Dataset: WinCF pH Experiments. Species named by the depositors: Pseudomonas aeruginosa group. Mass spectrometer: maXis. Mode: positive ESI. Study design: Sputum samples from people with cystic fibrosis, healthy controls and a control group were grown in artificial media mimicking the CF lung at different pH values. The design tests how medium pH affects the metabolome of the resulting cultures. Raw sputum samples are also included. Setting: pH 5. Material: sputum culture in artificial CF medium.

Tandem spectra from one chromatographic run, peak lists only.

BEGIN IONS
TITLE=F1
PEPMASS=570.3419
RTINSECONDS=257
129.022 14
136.072 12
149.098 11
171.067 11
184.074 100
185.075 13
237.164 12
281.895 15
284.205 14
297.113 11
300.202 11
370.116 15
412.877 12
420.893 11
END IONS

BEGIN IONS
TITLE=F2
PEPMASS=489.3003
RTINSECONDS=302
164.032 11
168.931 11
189.047 12
200.985 12
247.092 11
247.130 11
251.054 10
281.117 11
290.117 14
383.264 11
413.272 31
470.289 19
471.297 13
489.299 100
END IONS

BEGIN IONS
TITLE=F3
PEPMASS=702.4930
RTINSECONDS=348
184.076 7
288.288 100
288.339 9
289.290 25
304.272 7
375.243 8
381.181 10
384.171 7
392.838 7
437.196 16
438.199 10
503.164 7
516.364 7
606.125 9
END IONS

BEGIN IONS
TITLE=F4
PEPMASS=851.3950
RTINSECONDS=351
104.104 17
158.965 10
184.089 11
240.747 12
382.183 10
416.217 16
437.192 100
438.194 52
439.210 11
460.122 11
475.158 10
651.336 10
663.635 10
682.972 11
END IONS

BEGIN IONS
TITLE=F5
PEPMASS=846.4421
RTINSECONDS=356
105.072 12
119.084 99
120.087 14
129.052 12
135.078 49
136.079 18
185.094 15
281.138 51
415.211 100
416.213 63
417.212 18
432.233 13
432.302 12
437.191 57
END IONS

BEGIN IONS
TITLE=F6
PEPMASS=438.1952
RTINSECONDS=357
118.085 31
119.084 31
145.098 41
155.106 37
201.067 44
227.175 32
230.088 33
236.084 35
258.102 35
303.115 51
304.130 37
390.815 34
412.122 36
438.193 100
END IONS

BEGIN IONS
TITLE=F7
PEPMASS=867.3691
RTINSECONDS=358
164.935 12
169.135 15
218.082 12
233.204 16
297.161 12
437.193 53
453.163 100
453.211 15
454.169 45
455.167 12
485.333 14
490.215 13
590.184 14
771.316 12
END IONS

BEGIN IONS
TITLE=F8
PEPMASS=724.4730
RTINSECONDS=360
185.078 8
288.290 15
289.295 8
338.236 8
345.210 8
370.931 9
385.934 9
396.942 9
431.996 10
437.195 100
437.251 14
438.195 58
439.198 18
453.178 12
END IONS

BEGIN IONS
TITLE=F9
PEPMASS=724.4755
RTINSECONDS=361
80.946 10
119.087 16
177.112 9
184.081 10
245.878 12
307.154 9
349.230 8
405.087 8
408.920 9
419.341 8
437.194 100
438.198 36
440.148 10
471.137 10
END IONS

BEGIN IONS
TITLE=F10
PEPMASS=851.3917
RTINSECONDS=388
135.077 9
153.093 8
265.276 9
276.200 9
285.040 8
329.169 9
389.296 8
437.194 100
438.196 36
439.197 9
524.285 11
575.499 10
650.261 9
832.005 11
END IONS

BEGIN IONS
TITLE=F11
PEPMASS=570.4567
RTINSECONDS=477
89.058 20
111.120 17
133.084 100
134.087 17
177.109 47
255.226 17
270.315 25
273.100 19
291.235 19
293.216 15
319.216 14
327.198 16
371.221 35
372.219 22
END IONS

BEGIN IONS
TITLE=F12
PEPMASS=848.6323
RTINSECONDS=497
133.085 24
134.089 10
184.073 100
185.077 15
204.088 14
264.271 12
267.177 10
271.025 11
329.307 13
449.364 11
549.362 11
618.709 10
846.722 12
848.641 23
END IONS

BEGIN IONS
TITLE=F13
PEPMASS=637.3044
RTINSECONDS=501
147.115 13
177.088 12
184.070 13
295.114 14
337.024 14
337.246 13
361.267 16
393.086 30
525.176 23
526.179 21
581.244 100
582.246 14
583.244 19
634.464 12
END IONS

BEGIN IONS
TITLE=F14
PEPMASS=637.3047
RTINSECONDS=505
89.057 13
155.111 13
184.071 16
239.044 18
337.022 26
393.087 33
470.110 14
495.400 14
525.181 48
526.188 20
581.243 100
582.241 42
635.448 14
637.305 29
END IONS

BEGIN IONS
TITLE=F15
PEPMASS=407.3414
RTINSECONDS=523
109.064 8
179.179 8
184.074 37
264.266 14
265.270 8
360.111 8
374.196 8
377.850 8
387.361 8
391.292 8
405.295 27
405.330 9
405.338 8
407.342 100
END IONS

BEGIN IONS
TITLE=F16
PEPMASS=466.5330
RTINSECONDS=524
101.066 15
107.049 15
109.076 17
119.089 11
123.121 13
171.134 13
185.088 11
191.149 12
205.163 11
243.301 13
281.197 16
357.093 14
417.369 12
466.536 100
END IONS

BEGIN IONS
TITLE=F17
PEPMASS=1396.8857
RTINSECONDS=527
184.073 11
758.573 9
759.571 4
759.638 2
760.586 100
761.396 2
761.590 53
761.723 2
761.810 2
762.588 12
763.606 4
END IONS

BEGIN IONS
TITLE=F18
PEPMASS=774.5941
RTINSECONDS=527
89.058 8
93.073 7
133.085 18
148.056 7
171.109 7
184.074 100
185.074 13
221.148 8
429.250 7
629.548 17
630.552 8
635.609 7
771.606 9
774.585 7
END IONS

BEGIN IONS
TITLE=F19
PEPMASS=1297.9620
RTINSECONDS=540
184.071 14
184.116 11
366.138 8
512.216 8
563.607 9
734.573 8
758.572 9
760.586 100
760.752 8
761.585 55
762.600 16
766.454 8
782.561 12
784.572 7
END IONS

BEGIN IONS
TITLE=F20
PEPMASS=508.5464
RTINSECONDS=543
101.071 5
133.086 3
133.104 3
226.039 3
254.289 4
256.267 5
258.279 3
282.320 5
284.295 7
286.311 3
312.332 3
492.553 4
494.464 3
508.544 100
END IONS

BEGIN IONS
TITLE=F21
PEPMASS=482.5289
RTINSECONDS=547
101.076 6
184.073 8
254.285 14
258.280 14
259.282 10
262.973 6
282.315 9
296.335 6
357.288 6
454.824 6
464.515 16
465.525 6
480.551 19
482.528 100
END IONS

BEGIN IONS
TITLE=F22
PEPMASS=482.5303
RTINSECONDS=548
118.089 7
226.254 19
230.243 9
254.285 18
255.285 10
256.260 9
258.282 13
268.299 10
282.316 12
291.229 10
464.524 10
465.522 12
480.550 15
482.529 100
END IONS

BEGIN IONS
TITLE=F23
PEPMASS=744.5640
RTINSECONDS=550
133.088 5
166.065 5
177.162 4
184.073 100
185.076 8
246.184 5
265.255 5
308.295 7
466.529 5
575.511 6
602.515 9
603.534 18
604.542 14
605.547 19
END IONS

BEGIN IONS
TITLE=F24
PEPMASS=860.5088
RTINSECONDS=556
142.125 13
161.072 15
184.072 100
185.076 16
204.085 24
263.121 14
266.011 20
283.989 16
322.017 16
335.147 13
578.500 14
603.526 19
605.560 14
760.593 15
END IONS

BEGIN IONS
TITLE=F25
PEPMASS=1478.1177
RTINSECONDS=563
184.077 16
512.203 13
621.589 7
690.242 9
734.590 6
735.558 7
736.560 6
759.637 8
760.585 100
761.585 68
762.589 12
786.603 7
868.531 6
1456.783 9
END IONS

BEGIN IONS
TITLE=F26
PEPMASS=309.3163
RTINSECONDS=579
91.051 73
95.084 91
119.050 84
123.118 88
128.084 82
142.123 100
144.137 77
148.087 79
149.132 70
179.147 68
200.104 84
205.132 79
239.121 88
274.257 73
END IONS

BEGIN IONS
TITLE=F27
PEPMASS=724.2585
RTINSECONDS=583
101.070 33
102.070 13
184.073 33
185.071 12
578.524 10
579.528 11
580.522 14
586.528 9
621.309 12
667.200 10
683.233 100
684.231 42
685.226 36
686.237 18
END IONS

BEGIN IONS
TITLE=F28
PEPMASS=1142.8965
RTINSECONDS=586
184.070 6
519.383 5
522.596 100
523.600 35
524.604 12
734.563 6
760.581 16
761.583 6
762.570 6
782.560 11
783.571 13
783.653 7
784.570 7
809.567 5
END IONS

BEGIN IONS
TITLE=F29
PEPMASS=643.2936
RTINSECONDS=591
135.116 2
224.054 2
235.048 3
280.124 2
309.121 3
335.180 2
336.177 3
454.121 2
510.189 3
511.193 4
566.254 2
594.622 2
623.317 4
643.293 100
END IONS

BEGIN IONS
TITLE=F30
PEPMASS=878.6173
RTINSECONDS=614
184.072 84
264.263 40
506.489 30
518.494 51
519.497 29
523.602 34
536.500 100
537.502 34
576.504 28
577.511 55
603.533 29
698.561 47
699.555 35
760.579 35
END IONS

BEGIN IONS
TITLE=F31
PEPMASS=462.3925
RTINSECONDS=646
101.869 58
107.086 90
152.085 63
214.255 67
244.105 75
265.085 67
270.312 100
291.046 62
311.289 69
329.097 74
420.338 88
431.402 62
443.383 59
462.397 66
END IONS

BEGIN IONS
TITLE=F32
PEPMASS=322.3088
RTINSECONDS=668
74.974 11
93.073 10
97.056 10
109.099 12
136.086 9
159.120 10
184.114 12
189.170 8
195.113 8
197.104 8
236.124 8
245.181 8
276.157 8
322.309 100
END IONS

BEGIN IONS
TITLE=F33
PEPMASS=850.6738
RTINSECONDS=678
86.098 10
184.073 32
227.107 9
453.325 9
519.436 8
540.605 8
577.452 8
577.512 8
657.658 10
723.495 10
783.586 9
846.720 8
848.662 8
850.674 100
END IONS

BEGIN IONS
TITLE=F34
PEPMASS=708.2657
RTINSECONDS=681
178.132 5
184.071 5
292.235 5
401.125 4
433.138 5
565.569 5
667.238 100
668.241 32
669.239 55
670.239 11
671.215 6
671.250 7
686.268 5
708.262 8
END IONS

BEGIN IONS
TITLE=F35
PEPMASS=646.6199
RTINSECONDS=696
86.103 8
95.083 7
142.135 9
219.226 9
252.268 12
264.269 100
265.273 9
282.280 21
292.297 14
363.045 9
363.280 11
632.621 12
644.600 12
646.627 20
END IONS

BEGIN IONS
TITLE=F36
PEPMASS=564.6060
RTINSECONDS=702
101.067 20
118.089 10
241.175 10
254.293 11
264.266 15
268.295 16
282.314 11
284.290 16
360.005 11
364.299 10
510.550 11
520.581 22
522.569 20
564.604 100
END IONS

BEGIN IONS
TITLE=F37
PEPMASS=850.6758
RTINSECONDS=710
184.077 14
247.155 9
249.134 9
359.040 12
436.388 9
491.357 9
494.492 12
522.600 11
575.514 10
577.517 11
670.608 9
782.588 16
794.608 9
850.675 100
END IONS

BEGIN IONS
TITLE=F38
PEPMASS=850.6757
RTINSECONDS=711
163.999 14
184.075 34
258.112 13
357.071 12
435.383 13
483.532 23
485.544 16
494.564 18
782.570 13
792.571 13
794.608 13
795.590 13
846.692 15
850.673 100
END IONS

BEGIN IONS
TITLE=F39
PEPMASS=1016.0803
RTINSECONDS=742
227.196 5
273.136 5
403.228 5
404.938 8
480.513 100
481.517 25
482.528 8
483.524 5
536.576 81
536.641 6
537.578 30
538.583 7
541.751 5
881.753 9
END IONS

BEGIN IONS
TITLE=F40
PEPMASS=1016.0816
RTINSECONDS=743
86.098 5
114.095 4
130.099 9
187.112 5
480.513 100
481.515 45
482.526 13
483.531 7
496.587 5
536.577 100
537.580 35
538.577 14
585.890 5
783.577 5
END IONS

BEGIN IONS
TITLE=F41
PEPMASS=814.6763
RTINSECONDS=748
184.073 100
185.075 4
252.270 12
264.269 36
536.570 4
604.599 9
605.607 5
616.602 13
617.605 10
618.615 6
634.615 9
635.616 8
796.662 7
797.660 7
END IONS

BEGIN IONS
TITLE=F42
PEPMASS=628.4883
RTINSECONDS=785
177.162 13
265.253 14
306.321 13
407.358 12
520.994 16
560.496 100
561.506 28
562.493 15
569.601 12
580.297 12
581.496 13
625.396 12
625.664 13
626.655 12
END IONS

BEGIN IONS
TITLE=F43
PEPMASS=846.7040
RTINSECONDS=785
184.073 100
185.077 12
307.185 8
520.514 10
549.489 8
648.624 9
649.623 8
666.635 10
667.635 14
684.652 20
842.857 8
843.508 8
843.839 7
846.711 11
END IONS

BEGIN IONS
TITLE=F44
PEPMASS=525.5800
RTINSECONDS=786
88.075 2
92.048 2
104.096 3
266.285 3
270.314 7
282.316 3
283.311 3
464.524 4
492.550 3
506.525 3
506.557 3
507.527 3
522.596 100
523.598 76
END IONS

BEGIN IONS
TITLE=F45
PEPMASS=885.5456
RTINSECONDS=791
184.072 35
283.019 100
341.300 22
603.534 46
604.550 23
605.548 61
606.550 34
607.577 30
627.536 38
628.532 27
629.552 33
786.605 26
882.754 18
883.737 23
END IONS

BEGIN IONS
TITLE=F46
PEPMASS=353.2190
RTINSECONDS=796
124.086 25
133.049 6
148.087 92
149.070 7
149.088 7
189.112 15
214.105 7
230.138 100
231.140 15
232.141 9
254.139 18
255.139 6
295.165 9
296.151 6
END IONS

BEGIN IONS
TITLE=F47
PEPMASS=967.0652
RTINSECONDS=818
156.991 10
275.942 11
348.951 10
404.015 10
580.369 12
600.115 12
713.195 12
732.267 13
820.907 12
922.010 100
922.099 10
923.008 35
924.005 12
964.823 13
END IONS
